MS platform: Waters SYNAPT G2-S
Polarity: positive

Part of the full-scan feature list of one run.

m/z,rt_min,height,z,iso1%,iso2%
175.099,10.46,3.8e2,-,-,-
559.092,10.46,3.5e2,-,-,-
114.092,10.46,3.3e2,-,-,-
241.176,10.46,3.3e2,-,-,-
167.080,10.46,2.9e2,-,-,-
385.293,10.46,2.7e2,-,-,-
802.799,10.46,2.6e2,-,-,-
259.079,10.46,2.5e2,-,-,-
162.113,10.46,2.4e2,-,-,-
183.094,10.46,2.0e2,-,-,-
230.142,10.52,1.1e3,-,-,-
331.209,10.52,7.2e2,-,-,-
175.133,10.52,5.2e2,-,-,-
614.804,10.52,3.0e2,-,-,-
190.109,10.52,2.6e2,-,-,-
342.859,10.52,2.3e2,-,-,-
683.791,10.52,2.2e2,-,-,-
317.050,10.52,2.1e2,-,-,-
257.136,10.58,1.1e3,-,-,-
136.113,10.58,6.3e2,-,-,-
485.381,10.58,5.8e2,-,-,-
274.171,10.58,4.8e2,-,-,-
609.265,10.58,3.8e2,-,-,-
452.829,10.58,3.6e2,-,-,-
204.126,10.58,2.9e2,-,-,-
163.124,10.58,2.7e2,-,-,-
846.707,10.58,2.6e2,-,-,-
137.072,10.65,5.4e2,-,-,-
220.117,10.65,4.4e2,-,-,-
155.155,10.65,4.3e2,-,-,-
229.105,10.65,3.8e2,-,-,-
138.092,10.65,2.9e2,-,-,-
553.381,10.71,1.5e3,-,-,-
382.316,10.71,5.5e2,-,-,-
287.147,10.71,4.7e2,-,-,-
179.118,10.71,4.1e2,-,-,-
188.118,10.71,3.5e2,-,-,-
313.235,10.71,3.5e2,-,-,-
218.108,10.79,5.4e2,-,-,-
845.694,10.79,5.3e2,-,-,-
139.098,10.79,4.8e2,-,-,-
420.884,10.79,3.0e2,-,-,-
258.282,10.79,2.8e2,-,-,-
164.144,10.79,2.5e2,-,-,-
633.120,10.85,5.6e2,-,-,-
530.847,10.85,5.4e2,-,-,-
383.124,10.85,5.3e2,-,-,-
139.087,10.85,5.2e2,-,-,-
174.103,10.85,4.4e2,-,-,-
285.203,10.85,3.7e2,-,-,-
520.820,10.85,3.4e2,-,-,-
165.048,10.85,3.0e2,-,-,-
454.827,10.85,2.6e2,-,-,-
172.099,10.85,2.3e2,-,-,-
259.115,10.85,2.1e2,-,-,-
638.214,10.93,1.7e3,-,-,-
109.077,10.93,8.3e2,-,-,-
367.153,10.93,7.3e2,-,-,-
301.164,10.93,6.2e2,-,-,-
190.098,10.93,4.0e2,-,-,-
786.823,10.93,3.5e2,-,-,-
243.929,10.93,2.5e2,-,-,-
631.772,10.93,2.2e2,-,-,-
132.081,10.93,1.9e2,-,-,-
441.298,10.98,2.6e3,1,25,-
273.167,10.98,1.9e3,-,-,-
368.872,10.98,6.8e2,-,-,-
436.859,10.98,5.8e2,-,-,-
332.328,10.98,4.7e2,-,-,-
178.123,10.98,4.6e2,-,-,-
191.129,10.98,4.2e2,-,-,-
135.092,10.98,3.9e2,-,-,-
233.074,10.98,3.8e2,-,-,-
150.977,10.98,3.5e2,-,-,-
207.124,10.98,2.8e2,-,-,-
708.804,10.98,2.1e2,-,-,-
301.162,11.04,8.3e2,-,-,-
718.837,11.04,5.1e2,-,-,-
245.136,11.04,4.0e2,-,-,-
190.135,11.04,3.7e2,-,-,-
352.898,11.04,3.6e2,-,-,-
533.222,11.04,2.6e2,-,-,-
808.743,11.04,2.5e2,-,-,-
121.077,11.04,2.3e2,-,-,-
203.129,11.04,2.1e2,-,-,-
582.399,11.12,1.5e3,-,-,-
179.064,11.12,1.1e3,-,-,-
381.110,11.12,6.1e2,-,-,-
818.768,11.12,4.3e2,-,-,-
640.821,11.12,3.0e2,-,-,-
681.270,11.12,2.8e2,-,-,-
141.103,11.12,2.3e2,-,-,-
672.757,11.12,1.9e2,-,-,-
181.110,11.18,4.0e2,-,-,-
161.108,11.18,3.8e2,-,-,-
164.107,11.18,3.0e2,-,-,-
202.134,11.18,2.6e2,-,-,-
370.869,11.18,2.4e2,-,-,-
565.232,11.18,2.4e2,-,-,-
249.049,11.26,3.6e2,-,-,-
294.939,11.26,3.3e2,-,-,-
250.869,11.31,5.1e2,-,-,-
264.843,11.31,4.8e2,-,-,-
172.112,11.31,3.7e2,-,-,-
258.278,11.31,3.4e2,-,-,-
245.115,11.31,3.3e2,-,-,-
566.888,11.31,3.1e2,-,-,-
401.141,11.31,3.0e2,-,-,-
145.106,11.31,2.9e2,-,-,-
164.129,11.31,2.4e2,-,-,-
604.782,11.31,1.9e2,-,-,-
663.453,11.39,2.4e3,-,-,-
357.147,11.39,8.2e2,-,-,-
414.271,11.39,3.0e2,-,-,-
164.082,11.39,2.8e2,-,-,-
104.071,11.39,2.8e2,-,-,-
366.241,11.39,2.4e2,-,-,-
313.162,11.39,2.4e2,-,-,-
395.240,11.39,2.2e2,-,-,-
261.131,11.45,9.1e2,-,-,-
139.124,11.45,6.1e2,-,-,-
187.095,11.45,5.1e2,-,-,-
352.103,11.45,3.6e2,-,-,-
241.178,11.45,3.2e2,-,-,-
378.126,11.45,2.3e2,-,-,-
373.121,11.51,1.1e3,-,-,-
230.146,11.51,7.5e2,-,-,-
389.094,11.51,6.2e2,-,-,-
509.199,11.51,3.8e2,-,-,-
292.073,11.51,3.2e2,-,-,-
371.127,11.51,2.9e2,-,-,-
163.086,11.51,2.4e2,-,-,-
258.281,11.51,1.8e2,-,-,-
845.702,11.58,5.8e2,-,-,-
672.771,11.58,5.5e2,-,-,-
557.091,11.58,4.8e2,-,-,-
342.859,11.58,4.5e2,-,-,-
175.124,11.58,3.8e2,-,-,-
393.298,11.58,3.1e2,-,-,-
153.066,11.58,2.3e2,-,-,-
199.131,11.58,1.9e2,-,-,-
229.069,11.64,5.2e2,-,-,-
151.124,11.64,5.2e2,-,-,-
485.304,11.64,3.6e2,-,-,-
100.076,11.64,2.9e2,-,-,-
202.134,11.64,2.9e2,-,-,-
126.086,11.64,2.8e2,-,-,-
355.285,11.64,2.7e2,-,-,-
355.154,11.64,2.5e2,-,-,-
251.048,11.64,2.1e2,-,-,-
233.078,11.72,8.1e2,-,-,-
164.144,11.72,2.6e2,-,-,-
640.818,11.72,2.3e2,-,-,-
377.211,11.78,3.2e2,-,-,-
831.690,11.78,2.8e2,-,-,-
454.832,11.78,2.6e2,-,-,-
189.053,11.78,2.2e2,-,-,-
262.181,11.78,2.2e2,-,-,-
164.128,11.78,2.1e2,-,-,-
572.832,11.78,2.1e2,-,-,-
496.807,11.78,2.0e2,-,-,-
180.068,11.78,1.5e2,-,-,-
289.068,11.86,6.4e2,-,-,-
698.773,11.86,5.1e2,-,-,-
220.111,11.86,4.7e2,-,-,-
240.004,11.86,4.0e2,-,-,-
335.128,11.86,3.9e2,-,-,-
606.781,11.86,3.1e2,-,-,-
329.230,11.86,3.1e2,-,-,-
181.072,11.86,2.8e2,-,-,-
550.627,11.86,2.7e2,-,-,-
533.217,11.86,2.7e2,-,-,-
498.899,11.86,2.7e2,-,-,-
199.097,11.86,2.5e2,-,-,-
353.079,11.86,1.9e2,-,-,-
438.857,11.86,1.5e2,-,-,-
136.075,11.86,1.4e2,-,-,-
782.736,11.91,3.1e2,-,-,-
435.168,11.91,2.5e2,-,-,-
826.715,11.91,2.2e2,-,-,-
280.099,11.91,2.0e2,-,-,-
452.834,11.97,4.6e2,-,-,-
480.834,11.97,3.8e2,-,-,-
153.114,11.97,3.6e2,-,-,-
834.752,11.97,3.6e2,-,-,-
802.813,11.97,2.1e2,-,-,-
267.098,11.97,2.0e2,-,-,-
150.103,12.05,9.0e2,-,-,-
818.772,12.05,4.9e2,-,-,-
630.785,12.05,3.8e2,-,-,-
304.300,12.05,3.6e2,-,-,-
204.124,12.05,3.2e2,-,-,-
247.169,12.05,2.9e2,-,-,-
317.047,12.05,2.8e2,-,-,-
725.301,12.05,2.7e2,-,-,-
127.087,12.05,2.6e2,-,-,-
604.785,12.05,2.4e2,-,-,-
399.250,12.05,2.2e2,-,-,-
171.064,12.05,1.9e2,-,-,-
780.153,12.11,9.4e2,1,59,-
